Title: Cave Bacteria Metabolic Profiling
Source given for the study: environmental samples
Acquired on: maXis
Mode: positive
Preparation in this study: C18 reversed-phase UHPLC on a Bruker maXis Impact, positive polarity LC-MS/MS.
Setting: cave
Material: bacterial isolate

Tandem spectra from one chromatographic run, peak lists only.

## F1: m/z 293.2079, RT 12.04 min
strong (>30%): 115.9642 117.9593 119.9560
medium (5-30%): 77.8930 80.9290 95.0607 105.0692 116.9676 126.9533 132.9647 133.9730 135.9704 144.0370 149.1216 161.9553 165.1455 173.0755 193.1555 198.9668 207.0952 211.0932 211.9460 213.9679 221.8845 222.0059 229.9550 231.9575 233.1085 235.1054 236.8503 238.0905 245.1570 247.9740 252.1402 274.1686 291.2621

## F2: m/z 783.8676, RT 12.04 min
strong (>30%): 438.2869 783.8646
medium (5-30%): 90.9775 186.1480 190.9088 215.1408 342.2228 349.2006 371.2491 373.2327 380.2448 389.2508 400.2549 400.2907 400.7575 409.7666 414.4726 440.2967 447.3906 456.2422 467.8144 469.4172 487.8286 494.8518 497.3311 525.8507 545.8517 563.3796 583.3879 584.8904 611.4124 641.4255 668.1422 669.4685 737.4886 739.4924

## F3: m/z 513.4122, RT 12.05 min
strong (>30%): 283.2607 513.4149
medium (5-30%): 152.9938 184.8999 205.1602 219.0599 222.0414 229.0686 256.2622 261.0746 284.2621 293.1887 303.1594 304.9965 311.1719 318.7965 342.1787 343.2086 356.8192 357.2849 361.2069 365.1199 376.2448 391.2118 397.2264 399.1223 400.1152 432.1142 444.1633 455.7286 465.3991 467.3909 469.8092 471.2622 511.2623 511.3027

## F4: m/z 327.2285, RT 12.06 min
strong (>30%): 327.2300
medium (5-30%): 77.0114 100.9558 101.9810 115.9629 116.9732 120.9630 132.9991 133.9720 159.0067 161.9781 173.0102 176.8617 194.8684 199.8952 210.8823 212.8858 215.8911 216.9235 217.8848 219.8797 228.8909 229.0145 230.8716 231.8647 233.9018 235.8927 238.8781 243.8825 256.8879 273.2216 309.2046 314.1737 325.2103
weak (<5%): 192.8755 216.8855

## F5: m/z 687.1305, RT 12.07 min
strong (>30%): 685.4348 687.1321
medium (5-30%): 87.0452 157.0980 284.8088 287.9573 321.7088 327.2047 342.2193 351.2508 380.2375 389.2467 400.2472 409.2710 429.7871 438.2907 438.7843 447.2879 458.3006 496.3248 497.3387 506.3326 506.3752 525.4043 525.8600 554.3635 554.8817 615.5981 621.4135 622.4307 647.8194 657.4829 671.9604 679.4674 680.4912 684.0250

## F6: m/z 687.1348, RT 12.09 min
strong (>30%): 685.4368 687.1331
medium (5-30%): 117.0921 175.1297 206.1324 233.1997 244.1653 273.1986 273.2216 289.0952 313.1893 331.2037 350.7216 380.2463 381.2498 389.2470 390.2662 409.2671 409.7669 428.1815 438.2837 447.2881 467.3081 467.8125 496.3233 505.3338 525.8405 554.3659 563.3757 583.3931 621.4161 639.3578 661.4615 679.4587 680.4529 685.3314

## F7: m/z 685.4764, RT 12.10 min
strong (>30%): 87.0423 117.0895 157.0979 175.1272 233.1832 247.8191 313.7018 322.1974 342.2292 350.4090 351.7209 352.7272 355.1820 371.2353 380.2420 389.2456 390.2551 410.2628 438.2723 438.7831 447.2886 466.7253 495.3032 496.3293 516.3494 554.8687 563.3810 583.3939 612.4277 661.4422 677.1644 679.4553

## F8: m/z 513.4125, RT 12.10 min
strong (>30%): 513.4114
medium (5-30%): 101.0697 107.0899 169.0512 175.1503 177.0680 187.0659 196.1062 215.0714 215.9147 228.2301 256.2642 257.2618 271.0280 283.1039 283.2605 284.2786 294.0881 325.1656 327.2355 328.1979 328.2267 341.0620 344.2116 344.2374 345.2087 346.2170 357.2288 359.1964 362.0273 371.1689 379.2700 406.7875 445.1339 495.1307 510.2114

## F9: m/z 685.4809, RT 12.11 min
strong (>30%): 117.0891 186.1238 215.1449 228.8128 233.1721 273.1842 313.2017 327.2245 351.2269 371.2351 380.2409 380.7420 389.2486 397.1390 400.7599 409.2618 409.7704 429.2773 438.2821 438.7881 447.2887 467.8162 496.3267 496.8260 505.3378 525.3446 525.8436 554.8683 563.3843 621.4174 641.4303 679.4535 683.3766

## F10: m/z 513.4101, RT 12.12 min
strong (>30%): 513.4113
medium (5-30%): 91.9146 101.0616 102.0933 148.1111 148.9808 185.8815 194.0127 199.1041 200.8638 205.0235 211.9951 233.0750 254.0596 256.2654 267.0565 275.2886 276.2195 297.1531 299.1372 311.2934 317.2000 320.2128 325.1330 327.2475 343.2227 383.2128 402.1020 443.1560 443.2670 449.1916 464.1646 465.2659 474.2744 510.3365 511.1811

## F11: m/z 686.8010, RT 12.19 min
strong (>30%): 686.7999
medium (5-30%): 117.0945 186.1263 380.2509 389.2529 408.2590 409.2683 438.2871 438.7865 447.2921 467.8098 496.3351 505.3307 563.3740 679.4636
weak (<5%): 115.0747 157.1034 203.1046 215.1412 255.1582 313.1987 342.2225 343.2287 372.2364 390.2597 409.7655 466.3107 467.3072 487.3136 504.3195 525.3436 525.8528 554.3732 583.3797 612.4106 680.4705

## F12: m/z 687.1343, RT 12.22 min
strong (>30%): 687.1333
medium (5-30%): 117.0900 380.2489 496.3345 505.3419 685.4359
weak (<5%): 175.1345 215.1431 322.2052 331.2027 351.2232 351.2614 371.2397 389.2462 390.2436 409.2647 438.2865 438.7924 447.2897 448.2939 467.3055 467.8179 496.8401 497.3267 525.3499 554.3707 563.3702 583.3922 612.4247 612.9128 619.4058 621.4153 622.4228 661.4531 679.4596

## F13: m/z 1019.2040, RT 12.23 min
strong (>30%): 1019.2017
medium (5-30%): 115.0757 117.1007 157.1233 159.1344 159.1645 176.1275 177.1168 186.1290 217.1694 235.1738 244.1620 264.1751 273.1821 291.2247 331.2115 389.2585 428.1483 431.2840 447.2986 505.3392 579.3464 621.4214 622.4152 679.5506 680.4553 687.1261 687.4600 737.5069 795.5603 818.6356 895.7086 911.6287 969.6507 1017.2128 1017.7030

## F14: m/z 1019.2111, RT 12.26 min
strong (>30%): 1019.2108
medium (5-30%): 101.0936 117.0907 132.1385 157.1263 158.1280 172.2110 175.1317 176.1328 186.1209 206.1294 209.9252 244.1683 293.2057 302.2008 309.2184 331.2378 345.2078 447.2957 448.1098 505.3351 515.3920 533.9359 563.3788 619.8564 621.4048 680.6185 687.7963 737.4933 738.5167 795.5311 804.4791 854.5988 880.6206 960.8081 1017.2192

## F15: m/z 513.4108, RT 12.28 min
strong (>30%): 283.2642 513.4103
medium (5-30%): 173.0990 195.0886 195.1080 207.0608 210.0384 211.0326 211.0961 217.1284 242.9027 245.0854 247.1248 256.0565 256.2556 257.2726 260.9526 261.1164 274.2673 322.9934 325.2085 327.1866 336.7950 344.2239 345.2007 346.0356 347.1198 352.2531 374.9927 411.3141 439.8005 442.3052 447.1720 450.2289 458.2143 481.4311

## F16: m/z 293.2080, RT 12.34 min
strong (>30%): 115.9641 117.9596
medium (5-30%): 99.9517 116.9682 118.9644 119.9572 121.9510 128.9590 130.9667 133.0564 133.9759 135.9692 137.0480 150.1088 158.9615 159.0844 185.9664 204.1139 211.9432 213.9358 219.1130 221.1331 229.9579 233.0661 246.1602 247.1624 250.1306 254.2817 264.0960 291.2238 291.2703
weak (<5%): 126.9623 226.8688 231.9598 234.8874 293.2058

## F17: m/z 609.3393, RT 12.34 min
strong (>30%): 609.3392
medium (5-30%): 121.9488 197.0788 198.0623 233.0769 234.0200 239.0303 240.0425 247.0780 267.0633 275.1570 284.2789 285.1342 293.1990 293.2705 307.1666 338.1425 343.2128 352.9773 361.1466 371.2217 373.2400 397.1790 401.1384 427.1443 427.9922 434.2656 439.2255 440.0508 465.1162 473.1629 477.3316 545.2065 565.0681 567.5278 575.8735

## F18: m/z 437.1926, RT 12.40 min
strong (>30%): 437.1911
medium (5-30%): 140.0028 141.0196 149.0319 150.0309 156.0553 158.9641 173.0159 174.9872 177.0045 184.9877 185.0271 186.9953 195.0665 195.1121 198.0484 214.2501 227.0515 242.2867 245.1012 251.0338 265.1535 267.0536 267.1100 268.1083 270.3086 301.2056 320.9748 325.2074 327.2265 373.1915 377.1092 381.1421 394.1899 397.1197 434.3818

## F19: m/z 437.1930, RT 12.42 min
strong (>30%): 437.1920
medium (5-30%): 116.9868 127.9993 132.1044 140.0687 145.0118 148.9980 154.1517 157.0327 164.9924 172.0520 173.0024 174.9907 175.0240 176.9827 179.0000 185.0138 189.0039 195.1248 214.2502 224.9985 227.0635 239.0950 245.1478 247.1062 247.8505 250.0616 267.1123 269.1106 292.2401 322.1404 325.2099 335.1666 338.0622 369.1956 435.2489

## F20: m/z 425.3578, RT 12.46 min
strong (>30%): 425.3609
medium (5-30%): 116.9847 123.1018 131.0039 133.9753 142.9963 147.0079 150.9870 156.9755 167.0851 169.0306 169.0591 170.9927 171.0212 172.9866 173.0067 174.9839 184.9840 185.0079 186.9851 187.0058 189.0062 197.0609 205.0149 237.1147 241.0681 251.1001 267.0896 281.0676 282.1050 286.1269 332.2727 339.1682 359.2193 368.3103 381.2704

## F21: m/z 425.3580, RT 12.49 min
strong (>30%): 425.3582
medium (5-30%): 98.9603 118.9688 126.9961 132.1068 140.0006 140.0712 142.9973 144.9952 145.0168 152.9943 155.0168 158.9943 160.9907 163.0020 165.0207 167.0000 167.1109 172.9881 173.0144 174.9904 177.0046 181.0509 183.0448 185.0142 189.0079 191.0145 201.1292 201.1658 203.0185 213.0127 233.9686 235.1620 266.1646 357.1390 400.2477

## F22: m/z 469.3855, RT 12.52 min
strong (>30%): 469.3844
medium (5-30%): 118.0859 126.9691 130.9964 140.9971 146.9103 160.9905 170.0788 170.9951 181.0687 184.9866 185.0136 186.0126 193.0452 198.0428 201.0331 202.9372 203.0165 205.0238 211.0335 217.0495 239.1442 248.0625 255.0495 255.0812 256.0663 263.0958 269.0878 274.2083 301.1453 315.7401 339.1853 357.1876 466.5331 467.2581 467.5424

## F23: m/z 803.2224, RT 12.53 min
strong (>30%): 273.1862 409.2680 438.2947 496.8294 799.4818 803.2153
medium (5-30%): 99.1010 115.0751 139.0777 157.0950 175.1372 183.1339 186.1264 206.1410 228.8161 247.8239 327.2228 371.2418 380.7387 410.2750 446.2775 447.2817 467.3082 467.8347 496.3231 553.3594 574.8917 632.9407 641.4377 653.1935 670.4518 679.4478 687.4711 705.6433 795.5410 796.5536

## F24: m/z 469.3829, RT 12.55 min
strong (>30%): 469.3863
medium (5-30%): 100.9718 130.0199 140.0711 160.9855 174.9846 184.9866 185.0067 188.0188 193.0480 199.0230 200.0395 201.0191 207.0553 209.0709 229.1500 233.1239 254.1582 285.1239 299.1239 336.1900 338.1719 339.1592 339.1886 340.9153 399.1837 399.2141 402.1425 422.1934 423.2029 424.0088 466.2490 466.3091 466.5411 467.5229 467.5491

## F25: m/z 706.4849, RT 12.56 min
strong (>30%): 706.4783
medium (5-30%): 117.0857 135.0905 149.0999 157.1000 197.0594 219.0749 255.0590 291.2341 302.7100 313.1494 329.9902 342.2268 345.2303 351.2245 371.2371 389.2464 400.2792 401.1466 408.2764 409.2604 438.7844 468.3115 495.2725 496.3382 496.3746 525.3408 554.3942 563.3962 564.3801 621.4012 640.3234 663.4499 679.4511 686.7917 687.1569

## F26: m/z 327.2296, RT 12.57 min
strong (>30%): 327.2282
medium (5-30%): 88.0738 115.9641 117.9635 118.9636 135.9659 154.0333 162.0111 162.8801 173.1359 192.8723 194.8702 202.8652 204.8610 210.1877 210.8821 210.9232 212.8831 214.8734 215.8887 216.8798 217.8882 219.8818 220.8687 220.9028 222.8604 224.8645 226.1002 233.8990 235.8993 238.8813 239.8846 243.8853 245.8858 251.9039 325.2143

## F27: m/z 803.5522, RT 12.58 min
strong (>30%): 117.0922 351.2289 525.3451 803.5547
medium (5-30%): 157.1001 188.0270 215.1415 247.8350 287.1587 292.1825 301.2076 313.2304 327.2086 339.1341 387.2358 409.2656 409.7734 438.7894 467.3093 467.8123 496.3169 505.3404 541.9816 554.3765 554.8643 583.9033 612.4108 612.8940 670.4437 670.9463 679.4639 680.4678 698.9694 736.1860 785.5592 795.5510

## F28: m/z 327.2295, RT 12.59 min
strong (>30%): 327.2293
medium (5-30%): 98.9634 100.9608 115.9678 117.9779 118.9644 126.9669 137.0271 158.9566 159.0769 174.9959 185.8744 186.2241 202.8688 210.8825 212.8832 215.8903 220.8671 221.8687 227.0456 228.9033 230.8665 231.8744 233.9001 237.1564 238.8745 241.8723 243.8871 245.8792 252.9143 261.8893 263.8858 282.2885 283.3147 300.1699 325.2169

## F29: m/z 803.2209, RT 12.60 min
strong (>30%): 525.3505 803.2221
medium (5-30%): 100.0849 117.0954 142.0968 157.1049 177.1236 186.1265 284.6915 294.8011 322.2027 380.2419 380.7533 381.2585 410.2709 429.1677 447.2977 458.3083 496.3590 496.8307 497.8193 505.3442 516.8420 526.8726 553.8411 554.3643 554.8679 584.3862 612.4379 670.4723 706.1450 737.5079 738.5253 786.7794 799.5450 800.4952

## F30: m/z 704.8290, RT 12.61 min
strong (>30%): 117.0912 135.1165 215.1458 291.2231 325.2267 327.2266 357.1763 373.2307 380.2509 380.7570 438.2826 447.2900 448.2862 467.3187 467.8040 496.3333 496.8334 525.8459 563.3676 583.8962 612.4066 621.4210
medium (5-30%): 101.0957 149.1053 157.1029 244.1623 371.2332 390.2657 409.7716 458.3126 516.3451 606.1900 647.0761

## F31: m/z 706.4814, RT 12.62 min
strong (>30%): 706.4804
medium (5-30%): 117.0906 255.1542 273.1925 331.2117 371.2336 380.2680 408.2484 437.1993 438.2867 438.7913 447.2908 467.3035 495.2655 496.3255 505.3432 525.3488 563.3749 564.3834 612.9133 621.4220 661.4085 670.9639 679.4551 680.4656 687.1323
weak (<5%): 97.0733 157.0998 321.6804 322.7008 380.7580 545.3879 641.4678 645.9692 669.4639 676.6215

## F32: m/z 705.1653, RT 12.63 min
strong (>30%): 89.0615 117.0986 157.1039 159.0418 186.1238 244.1654 247.8286 255.1526 313.1947 327.2216 342.2158 371.7591 380.2492 389.2511 390.2548 409.2628 409.7660 410.2719 429.2760 438.2879 439.2924 447.2939 467.3091 468.8277 488.3208 496.3322 505.3304 524.3434 525.3420 545.3657 563.3532 563.3843 621.4215 674.4775 679.4564 703.3943

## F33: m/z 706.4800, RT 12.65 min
strong (>30%): 706.4833
medium (5-30%): 117.0908 351.2285 389.2487 438.2841 467.3119 496.3297 554.3560
weak (<5%): 157.1000 186.1254 233.1708 244.1682 273.1790 322.6972 327.2156 371.2302 409.2620 438.7949 447.2923 448.2932 467.8130 468.3084 497.3315 503.3154 505.3280 525.3431 563.3718 564.3627 582.3862 584.3846 621.4280 661.4467 679.4573 680.4996 702.3890 704.8957

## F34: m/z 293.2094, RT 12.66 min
strong (>30%): 115.9637 117.9581
medium (5-30%): 76.9347 109.1007 119.8746 119.9523 126.0926 126.9680 133.9758 135.1142 135.9713 137.9641 149.0253 151.1115 158.9615 181.1594 190.9714 195.0970 195.9698 200.1210 211.9467 226.8583 229.9578 231.9558 235.1709 239.8825 244.1374 247.9642 253.1736 254.1645 265.1276 269.1953 278.1359 291.1910 291.2663 293.2112

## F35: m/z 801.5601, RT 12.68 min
strong (>30%): 108.0837 117.0920 157.1025 186.1257 193.1528 247.8316 267.1868 292.2163 302.2051 305.1113 351.2244 371.2377 380.2500 389.2506 409.7707 423.3458 429.2969 438.2879 447.2904 466.2961 467.3101 467.8106 496.3402 505.3399 525.3497 525.8438 554.8687 563.3719 583.9224 621.4228 641.4324 670.4569 679.4522 706.4935 736.3580 799.4871

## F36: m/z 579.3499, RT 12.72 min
strong (>30%): 579.3489
medium (5-30%): 102.0935 103.0215 115.9635 126.0279 134.9687 158.9591 181.9790 184.8893 189.0996 211.0443 238.1094 266.0023 274.1688 277.1423 301.1419 310.1211 318.1323 322.1187 328.2160 330.2430 343.2167 350.2677 351.2096 371.2188 373.2249 389.2135 391.2200 443.1477 488.3604 532.3712 533.1971 535.3105 537.3129 539.3007 577.4124

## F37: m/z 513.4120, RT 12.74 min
strong (>30%): 513.4104
medium (5-30%): 89.0446 101.9729 105.0692 115.0875 119.0988 138.9792 151.0503 169.0821 177.1367 228.2390 256.2625 257.2690 261.8300 265.0336 271.8040 274.2674 283.2680 287.1720 325.2081 328.2267 333.0409 343.2207 349.2340 375.1968 410.7781 413.2676 417.3387 443.3133 444.1466 445.3035 447.3781 465.1205 465.2448 469.1890 506.4288

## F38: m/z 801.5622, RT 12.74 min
strong (>30%): 191.7877 295.1047 313.1960 409.2664 409.7820 438.2889 438.7959 467.3066 467.8040 496.3246 496.8233 525.3490 543.3562 554.3976 554.8845 631.4456 641.4199 641.9453 679.5663 706.8277 737.5062 738.4984 799.4852
medium (5-30%): 118.0957 177.1235 244.1652 322.2088 351.7236 447.2766 464.3577 475.9862 497.8234 545.3550 555.4183 583.3763 613.9101

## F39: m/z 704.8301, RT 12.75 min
strong (>30%): 117.0910 186.1254 215.1388 233.1752 244.1635 313.2002 327.2313 371.2426 380.2441 389.2520 409.2595 447.2955 467.2982 467.8072 496.3343 505.3347 525.3431 554.3722 563.3751 564.3709 621.4234 679.4602 680.4459
medium (5-30%): 108.0857 175.1320 197.1150 351.2248 380.7399 390.2634 409.7690 438.2856 468.2895 496.8249 525.8436 565.3798 670.4527

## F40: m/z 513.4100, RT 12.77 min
strong (>30%): 513.4114
medium (5-30%): 140.9970 159.0041 165.0714 170.9664 174.0155 184.9783 190.9051 192.0713 202.0460 203.1466 228.2316 246.2537 256.2626 268.0646 283.2654 284.1046 287.0943 301.2140 315.2076 328.2192 333.2767 337.1525 341.1279 341.1866 345.2164 373.2242 375.2776 377.1707 378.3297 381.7979 421.2297 463.1163 466.5361 475.3228 511.2443
